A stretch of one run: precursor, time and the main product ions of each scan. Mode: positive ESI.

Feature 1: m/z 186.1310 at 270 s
75.027 (319) / 77.006 (98) / 79.022 (185) / 89.042 (49) / 93.037 (207) / 95.016 (71) / 107.053 (97) / 127.094 (194) / 145.104 (345) / 163.115 (999)

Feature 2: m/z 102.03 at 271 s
79.019 (999) / 88.024 (289)

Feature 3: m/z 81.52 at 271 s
79.018 (999) / 79.055 (418)

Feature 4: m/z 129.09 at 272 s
83.050 (95) / 83.086 (999) / 85.065 (60) / 87.081 (56) / 88.969 (79) / 93.071 (72) / 101.060 (53) / 111.081 (723) / 118.968 (71) / 129.091 (205)

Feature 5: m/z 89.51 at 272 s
75.497 (49) / 77.999 (277) / 87.005 (999)

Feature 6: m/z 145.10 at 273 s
75.027 (73) / 77.006 (58) / 79.022 (144) / 93.037 (87) / 95.017 (57) / 103.956 (115) / 121.966 (999) / 122.019 (155)

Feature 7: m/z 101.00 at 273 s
83.050 (999) / 89.003 (112)

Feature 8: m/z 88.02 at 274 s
76.999 (294) / 86.004 (859) / 86.008 (804) / 88.022 (999)

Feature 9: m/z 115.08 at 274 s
79.055 (53) / 91.948 (56) / 97.065 (999)

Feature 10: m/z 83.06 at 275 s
80.035 (373) / 83.061 (999)

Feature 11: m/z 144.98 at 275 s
75.027 (107) / 77.006 (54) / 79.022 (183) / 93.037 (94) / 95.017 (63) / 103.956 (130) / 121.966 (999) / 122.020 (148)

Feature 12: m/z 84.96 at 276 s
80.018 (11) / 84.960 (999)

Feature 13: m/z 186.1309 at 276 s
75.027 (298) / 77.006 (91) / 79.022 (187) / 89.042 (48) / 93.037 (206) / 95.016 (76) / 107.053 (95) / 127.094 (178) / 145.104 (321) / 163.115 (999)

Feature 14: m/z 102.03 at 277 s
79.018 (999) / 88.024 (332)

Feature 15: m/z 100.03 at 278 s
76.999 (489) / 82.074 (196) / 83.086 (824) / 86.004 (999) / 88.005 (576) / 89.003 (416) / 95.009 (239) / 97.010 (67) / 98.008 (191)

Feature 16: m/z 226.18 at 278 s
81.071 (245) / 83.086 (213) / 95.086 (243) / 97.102 (150) / 107.086 (179) / 163.148 (527) / 180.175 (999) / 181.159 (153) / 198.186 (136) / 226.180 (826)

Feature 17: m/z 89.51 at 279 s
75.497 (66) / 77.999 (262) / 87.005 (999)

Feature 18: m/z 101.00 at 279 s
83.050 (999) / 83.086 (63) / 89.003 (157) / 98.008 (113)

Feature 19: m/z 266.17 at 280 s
158.976 (50) / 192.964 (65) / 245.077 (999) / 266.173 (613)

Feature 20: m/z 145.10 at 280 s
75.027 (110) / 77.006 (71) / 79.022 (211) / 93.037 (125) / 95.016 (85) / 103.956 (100) / 121.966 (999) / 122.020 (164)

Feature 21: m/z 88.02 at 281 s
76.999 (631) / 86.004 (999) / 86.008 (313) / 88.022 (790)

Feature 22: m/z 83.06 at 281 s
80.035 (339) / 83.061 (999)

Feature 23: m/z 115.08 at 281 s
80.076 (40) / 91.949 (41) / 92.000 (45) / 97.065 (999)

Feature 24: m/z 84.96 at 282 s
84.960 (999) / 85.029 (109) / 85.052 (18) / 85.065 (117)

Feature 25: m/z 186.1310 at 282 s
75.027 (236) / 77.006 (97) / 79.022 (221) / 93.037 (258) / 95.016 (107) / 107.053 (91) / 121.068 (59) / 127.094 (125) / 145.104 (328) / 163.115 (999)

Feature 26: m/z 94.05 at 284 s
80.035 (733) / 82.014 (999) / 82.929 (149) / 92.000 (186)

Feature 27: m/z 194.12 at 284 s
82.934 (17) / 84.024 (18) / 135.044 (305) / 141.971 (135) / 142.978 (31) / 159.068 (19) / 170.973 (211) / 194.118 (999)

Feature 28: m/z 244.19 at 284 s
81.071 (52) / 163.148 (255) / 173.132 (53) / 180.174 (339) / 181.159 (57) / 198.185 (62) / 208.171 (45) / 226.180 (999)

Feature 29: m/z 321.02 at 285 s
229.053 (70) / 265.030 (45) / 275.014 (999) / 303.009 (456) / 321.019 (111)

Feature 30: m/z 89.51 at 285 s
75.497 (56) / 77.999 (302) / 87.005 (999)

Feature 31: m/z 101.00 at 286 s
83.050 (999) / 89.003 (181)

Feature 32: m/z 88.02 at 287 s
76.999 (262) / 86.007 (999) / 88.022 (689)

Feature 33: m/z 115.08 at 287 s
79.055 (44) / 91.949 (41) / 97.065 (999)

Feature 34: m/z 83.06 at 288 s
80.035 (477) / 83.061 (999)

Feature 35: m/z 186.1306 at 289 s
75.027 (221) / 79.022 (183) / 93.037 (220) / 95.017 (122) / 107.053 (90) / 127.094 (100) / 145.105 (310) / 163.115 (999)

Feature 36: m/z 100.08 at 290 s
76.999 (108) / 82.074 (54) / 83.086 (272) / 86.004 (277) / 88.005 (25) / 89.003 (123) / 95.010 (54) / 97.010 (13) / 98.008 (21) / 100.076 (999)

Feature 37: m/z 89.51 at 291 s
75.497 (64) / 77.999 (243) / 87.005 (999)

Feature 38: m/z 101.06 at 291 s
83.050 (999) / 89.003 (98) / 101.060 (515)

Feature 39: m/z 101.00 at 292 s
83.050 (999) / 89.003 (153)

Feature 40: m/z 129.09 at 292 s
83.050 (207) / 83.086 (999) / 88.969 (52) / 93.070 (100) / 101.060 (78) / 111.045 (84) / 111.081 (579) / 129.091 (351)

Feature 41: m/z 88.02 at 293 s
76.999 (280) / 82.060 (130) / 85.007 (272) / 86.004 (761) / 86.007 (999) / 88.022 (891)

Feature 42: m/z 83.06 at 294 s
80.035 (275) / 81.034 (79) / 83.061 (999)

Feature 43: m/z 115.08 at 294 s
97.029 (43) / 97.065 (999)

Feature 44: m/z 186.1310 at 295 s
75.027 (290) / 79.022 (254) / 93.037 (201) / 95.016 (93) / 107.053 (60) / 123.116 (48) / 127.094 (106) / 145.104 (418) / 162.908 (54) / 163.115 (999)

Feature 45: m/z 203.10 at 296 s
95.086 (573) / 118.880 (405) / 161.072 (999) / 161.097 (531)

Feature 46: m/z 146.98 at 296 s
84.960 (104) / 105.954 (102) / 123.965 (999) / 124.015 (60)

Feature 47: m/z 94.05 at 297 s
80.035 (999) / 82.014 (707) / 92.000 (127)

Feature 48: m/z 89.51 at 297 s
75.497 (67) / 77.999 (221) / 87.005 (999)

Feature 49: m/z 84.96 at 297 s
84.960 (999) / 85.029 (142) / 85.051 (28) / 85.065 (124)

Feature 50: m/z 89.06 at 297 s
77.999 (259) / 87.005 (999)

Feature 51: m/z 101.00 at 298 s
83.050 (999) / 89.003 (170) / 98.008 (42)

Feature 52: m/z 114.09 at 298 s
79.055 (42) / 90.948 (438) / 91.002 (20) / 91.058 (35) / 114.092 (999)

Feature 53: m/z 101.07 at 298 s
83.050 (999) / 89.003 (44) / 101.071 (114)

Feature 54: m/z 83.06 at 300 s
80.035 (123) / 83.061 (999)

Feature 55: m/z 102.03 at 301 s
79.019 (999) / 88.024 (297)

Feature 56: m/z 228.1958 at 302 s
81.071 (400) / 83.086 (323) / 95.086 (999) / 97.102 (297) / 109.102 (755) / 119.086 (174) / 133.101 (166) / 151.148 (168) / 175.148 (821) / 193.159 (226)

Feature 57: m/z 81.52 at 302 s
79.018 (999) / 79.055 (516)

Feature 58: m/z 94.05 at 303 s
80.035 (999) / 82.014 (642) / 91.002 (189) / 91.870 (107) / 92.000 (234)

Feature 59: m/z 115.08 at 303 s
92.000 (79) / 97.065 (999) / 97.102 (65)

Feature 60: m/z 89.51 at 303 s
75.497 (66) / 77.999 (246) / 87.005 (999)

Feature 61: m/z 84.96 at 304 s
84.960 (999) / 85.029 (137) / 85.052 (23) / 85.065 (150)

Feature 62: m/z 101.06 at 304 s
83.050 (999) / 89.002 (138) / 101.060 (559)

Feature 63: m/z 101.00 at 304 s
83.050 (999) / 83.086 (48) / 89.003 (186) / 98.008 (43)

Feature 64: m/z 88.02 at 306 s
77.002 (255) / 86.004 (999) / 86.008 (546) / 88.022 (973)

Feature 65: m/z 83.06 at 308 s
80.035 (330) / 83.061 (999)

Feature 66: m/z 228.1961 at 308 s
81.070 (397) / 83.086 (510) / 95.086 (999) / 97.102 (308) / 109.102 (708) / 111.081 (135) / 119.086 (203) / 133.101 (222) / 175.148 (638) / 193.159 (250)

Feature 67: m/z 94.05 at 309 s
80.035 (920) / 82.014 (999) / 91.002 (267) / 92.000 (187)

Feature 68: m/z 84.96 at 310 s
84.960 (999) / 85.029 (139) / 85.052 (29) / 85.065 (127)

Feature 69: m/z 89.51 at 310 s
75.497 (66) / 77.999 (269) / 87.005 (999)

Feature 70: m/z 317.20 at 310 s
83.049 (46) / 101.060 (546) / 111.044 (999) / 129.055 (679) / 135.117 (312) / 147.065 (62) / 153.128 (408) / 171.138 (54)

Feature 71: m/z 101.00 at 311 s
83.050 (999) / 83.086 (51) / 89.003 (147) / 98.008 (42)

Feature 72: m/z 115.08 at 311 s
92.000 (45) / 97.065 (999)

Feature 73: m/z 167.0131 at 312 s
84.960 (999) / 102.971 (82) / 125.987 (63) / 143.996 (47) / 149.023 (172)

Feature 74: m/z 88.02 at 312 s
77.002 (183) / 86.008 (999) / 88.022 (615)

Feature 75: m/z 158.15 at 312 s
102.092 (999) / 104.886 (54) / 125.003 (93)

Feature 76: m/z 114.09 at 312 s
79.055 (59) / 90.948 (416) / 91.058 (41) / 96.081 (18) / 108.958 (35) / 114.092 (999)

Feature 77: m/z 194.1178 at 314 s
107.050 (20) / 135.044 (347) / 141.971 (45) / 170.974 (139) / 179.225 (21) / 194.118 (999)

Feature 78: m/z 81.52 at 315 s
79.019 (999) / 79.055 (545)

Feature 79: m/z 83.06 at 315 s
77.030 (70) / 80.035 (450) / 83.061 (999)

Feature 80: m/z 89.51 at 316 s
77.999 (252) / 87.005 (999)

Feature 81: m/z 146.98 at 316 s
84.960 (106) / 105.954 (129) / 119.086 (60) / 123.965 (999)

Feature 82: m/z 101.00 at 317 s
83.050 (999) / 83.086 (47) / 84.089 (40) / 89.003 (215) / 98.008 (127)

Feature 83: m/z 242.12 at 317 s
97.065 (305) / 101.042 (180) / 114.092 (999) / 146.063 (92)

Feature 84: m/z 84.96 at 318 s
80.717 (16) / 84.960 (999)

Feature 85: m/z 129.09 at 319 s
83.050 (102) / 83.086 (999) / 87.081 (51) / 87.945 (48) / 97.065 (52) / 101.060 (78) / 101.895 (47) / 111.081 (711) / 111.118 (53) / 129.091 (354)

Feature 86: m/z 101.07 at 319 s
83.050 (999) / 89.003 (173) / 98.008 (55) / 101.071 (173)

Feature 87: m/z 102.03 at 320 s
79.019 (999) / 88.024 (249)

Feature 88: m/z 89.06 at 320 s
77.999 (320) / 86.008 (44) / 87.005 (999)

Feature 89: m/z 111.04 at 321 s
79.018 (43) / 87.005 (94) / 88.005 (999) / 93.070 (125) / 97.010 (356)

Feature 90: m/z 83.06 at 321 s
80.035 (156) / 83.061 (999)

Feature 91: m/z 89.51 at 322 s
75.497 (58) / 77.999 (283) / 87.005 (999)

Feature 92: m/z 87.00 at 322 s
85.008 (999)

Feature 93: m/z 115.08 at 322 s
79.055 (57) / 90.948 (47) / 92.000 (53) / 97.065 (999) / 97.102 (42)

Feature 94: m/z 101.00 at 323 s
83.050 (999) / 89.003 (258) / 98.008 (119)

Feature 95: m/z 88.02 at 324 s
76.999 (128) / 85.007 (106) / 86.008 (999) / 88.022 (501)

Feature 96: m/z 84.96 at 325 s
84.960 (999) / 85.029 (110) / 85.051 (29) / 85.065 (133)

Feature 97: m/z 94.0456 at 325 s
80.035 (870) / 82.015 (999) / 92.000 (278)

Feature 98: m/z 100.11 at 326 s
76.999 (288) / 82.074 (88) / 83.086 (999) / 86.004 (767) / 88.005 (360) / 89.002 (926) / 95.009 (232) / 97.010 (169) / 98.008 (241) / 100.113 (310)

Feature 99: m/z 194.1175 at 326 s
112.060 (16) / 135.044 (360) / 141.970 (32) / 170.973 (139) / 194.118 (999)

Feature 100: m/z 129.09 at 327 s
83.050 (85) / 83.086 (999) / 87.081 (79) / 93.071 (83) / 101.061 (60) / 111.081 (749) / 118.967 (60) / 129.091 (389)

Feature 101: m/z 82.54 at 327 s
80.035 (999)

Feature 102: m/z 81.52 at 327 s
79.019 (999) / 79.055 (641)

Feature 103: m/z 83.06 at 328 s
80.035 (353) / 83.061 (999)

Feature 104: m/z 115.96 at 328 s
75.027 (810) / 88.076 (117) / 92.948 (254) / 93.037 (999) / 98.984 (58)

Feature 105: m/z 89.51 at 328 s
75.497 (58) / 77.999 (268) / 87.005 (999)

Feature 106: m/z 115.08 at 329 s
79.055 (47) / 90.948 (43) / 92.000 (122) / 97.065 (999) / 97.102 (48)

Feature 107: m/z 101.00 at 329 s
83.050 (999) / 89.003 (272) / 98.008 (97)

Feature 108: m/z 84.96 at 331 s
84.960 (999) / 85.029 (153) / 85.051 (31) / 85.065 (184)

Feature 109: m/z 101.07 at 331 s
83.050 (999) / 89.003 (110) / 90.001 (49) / 98.008 (45) / 101.071 (182)

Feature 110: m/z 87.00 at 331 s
77.999 (999)

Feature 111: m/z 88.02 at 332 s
77.002 (147) / 85.007 (111) / 86.008 (999) / 88.022 (398)

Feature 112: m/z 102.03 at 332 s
79.019 (999) / 88.024 (257)

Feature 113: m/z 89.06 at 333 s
77.999 (312) / 87.005 (999)

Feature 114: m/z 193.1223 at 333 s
105.001 (39) / 107.960 (168) / 137.060 (262) / 150.094 (40) / 193.123 (999)

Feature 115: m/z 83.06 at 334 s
80.035 (254) / 83.061 (999)

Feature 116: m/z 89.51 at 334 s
75.497 (57) / 77.999 (267) / 87.005 (999)

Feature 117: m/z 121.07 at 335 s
91.055 (230) / 93.070 (999) / 95.050 (54) / 115.970 (45)

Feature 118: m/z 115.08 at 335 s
79.055 (62) / 92.000 (147) / 97.065 (999)

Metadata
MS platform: Q Exactive
Dose: 100 nM
Material: mixture of 137 standard compounds
Method: Q Exactive
Run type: standard
Dataset: 137 Standarts QE No Background
Keywords: Calibration Curve, 137 Standards
